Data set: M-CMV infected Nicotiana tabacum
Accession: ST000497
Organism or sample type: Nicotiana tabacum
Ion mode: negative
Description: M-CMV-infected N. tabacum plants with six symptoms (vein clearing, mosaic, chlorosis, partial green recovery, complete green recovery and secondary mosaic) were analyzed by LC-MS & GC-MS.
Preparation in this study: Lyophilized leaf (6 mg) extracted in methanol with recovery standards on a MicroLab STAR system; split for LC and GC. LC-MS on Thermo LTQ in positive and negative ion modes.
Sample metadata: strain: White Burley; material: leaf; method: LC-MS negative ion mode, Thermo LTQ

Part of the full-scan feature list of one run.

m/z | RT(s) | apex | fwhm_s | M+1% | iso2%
248.2 | 185 | 7.0e2 | 4 | - | -
321.0 | 185 | 5.3e2 | 5 | - | -
448.2 | 185 | 1.9e3 | 3 | - | -
400.5 | 185 | 6.3e2 | 4 | - | -
414.8 | 185 | 6.2e2 | 6 | - | -
726.4 | 185 | 6.2e2 | 5 | - | -
206.2 | 185 | 5.9e2 | 7 | - | -
445.2 | 186 | 2.2e3 | 3 | 36 | -
341.2 | 186 | 2.0e3 | 3 | - | -
437.4 | 186 | 1.7e3 | 2 | - | -
417.3 | 186 | 1.7e3 | 2 | - | -
438.4 | 186 | 8.2e2 | 2 | - | -
224.3 | 186 | 5.8e2 | 3 | - | -
146.0 | 187 | 4.4e3 | 13 | - | -
479.4 | 187 | 2.3e3 | 3 | - | -
144.2 | 187 | 1.7e3 | 8 | - | -
435.3 | 187 | 1.5e3 | 3 | 42 | -
266.9 | 187 | 7.0e2 | 4 | - | -
478.5 | 187 | 6.6e2 | 5 | - | -
405.3 | 187 | 6.4e2 | 3 | - | -
176.1 | 187 | 5.7e2 | 21 | - | -
480.4 | 187 | 1.3e3 | 4 | - | -
819.1 | 187 | 5.3e2 | 5 | - | -
430.9 | 188 | 5.2e3 | 3 | 16 | 15
225.1 | 188 | 4.6e3 | 3 | 17 | -
214.2 | 188 | 3.0e3 | 3 | - | -
450.2 | 188 | 9.7e2 | 3 | - | -
261.2 | 188 | 9.4e2 | 5 | - | -
418.4 | 188 | 8.4e2 | 5 | - | -
409.3 | 188 | 5.8e2 | 9 | - | -
459.3 | 188 | 5.3e2 | 6 | - | -
207.0 | 188 | 3.7e3 | 4 | - | -
853.4 | 188 | 1.4e3 | 3 | 35 | -
712.5 | 188 | 8.3e2 | 2 | 48 | -
401.1 | 188 | 7.8e2 | 7 | - | -
268.6 | 188 | 7.1e2 | 2 | - | -
523.3 | 188 | 6.2e2 | 3 | - | -
645.3 | 188 | 6.0e2 | 8 | - | -
204.2 | 188 | 5.7e2 | 3 | - | -
206.4 | 189 | 1.3e3 | 3 | - | -
366.3 | 189 | 6.8e2 | 4 | - | -
481.3 | 190 | 2.0e3 | 4 | 28 | 19
359.2 | 190 | 1.3e3 | 2 | 29 | -
361.3 | 190 | 1.2e3 | 4 | - | -
300.2 | 190 | 1.2e3 | 3 | - | -
906.7 | 190 | 7.9e2 | 4 | - | -
630.1 | 190 | 6.8e2 | 3 | - | -
464.4 | 190 | 6.3e2 | 8 | - | -
335.3 | 190 | 2.4e3 | 3 | 25 | -
96.2 | 190 | 1.2e3 | 10 | - | -
393.2 | 190 | 1.0e3 | 3 | - | -
525.1 | 190 | 6.6e2 | 3 | - | -
422.0 | 190 | 6.3e2 | 3 | - | -
287.8 | 190 | 4.9e3 | 2 | 27 | -
326.0 | 190 | 4.8e3 | 2 | - | -
507.1 | 190 | 4.0e3 | 2 | 47 | -
289.9 | 190 | 3.7e3 | 2 | 23 | -
673.3 | 190 | 3.6e3 | 2 | 41 | 11
754.1 | 190 | 3.6e3 | 3 | 52 | -
511.1 | 190 | 3.4e3 | 2 | 19 | -
752.1 | 190 | 3.4e3 | 2 | 42 | -
998.8 | 190 | 2.7e3 | 2 | 55 | -
768.1 | 190 | 2.6e3 | 2 | 25 | -
327.2 | 190 | 2.6e3 | 2 | - | -
280.1 | 190 | 2.5e3 | 3 | - | -
766.0 | 190 | 2.5e3 | 2 | - | -
770.1 | 190 | 2.4e3 | 2 | - | -
996.8 | 190 | 2.4e3 | 1 | - | -
756.1 | 190 | 2.2e3 | 2 | 35 | -
772.1 | 190 | 1.6e3 | 2 | - | -
307.1 | 190 | 1.5e3 | 2 | - | -
305.2 | 190 | 1.5e3 | 3 | 32 | -
939.4 | 190 | 1.5e3 | 2 | 43 | -
417.4 | 190 | 1.5e3 | 2 | - | -
278.0 | 190 | 1.4e3 | 2 | - | -
750.2 | 190 | 1.3e3 | 3 | 73 | -
521.3 | 190 | 1.3e3 | 3 | 36 | -
314.1 | 190 | 9.9e2 | 4 | - | -
316.1 | 190 | 9.2e2 | 4 | - | -
515.1 | 190 | 8.2e2 | 4 | - | -
424.3 | 190 | 7.6e2 | 5 | - | -
546.3 | 190 | 7.1e2 | 3 | - | -
593.3 | 190 | 5.8e2 | 6 | - | -
716.3 | 191 | 4.2e3 | 3 | 33 | 11
777.2 | 191 | 3.3e3 | 2 | - | -
429.1 | 191 | 1.8e3 | 4 | 46 | -
672.6 | 191 | 1.3e3 | 2 | - | -
626.2 | 191 | 1.2e3 | 2 | - | -
527.1 | 191 | 1.1e3 | 4 | - | -
709.3 | 191 | 1.1e3 | 2 | 44 | -
775.8 | 191 | 1.0e3 | 2 | - | -
302.1 | 191 | 8.9e2 | 2 | - | -
540.8 | 191 | 8.1e2 | 2 | - | -
428.1 | 191 | 7.5e2 | 3 | - | -
344.3 | 191 | 5.5e2 | 6 | - | -
543.4 | 191 | 1.8e3 | 2 | 27 | 28
442.4 | 191 | 1.7e3 | 2 | 41 | -
627.1 | 191 | 1.2e3 | 3 | - | -
381.2 | 191 | 1.1e3 | 2 | - | -
411.2 | 191 | 1.1e3 | 5 | - | -
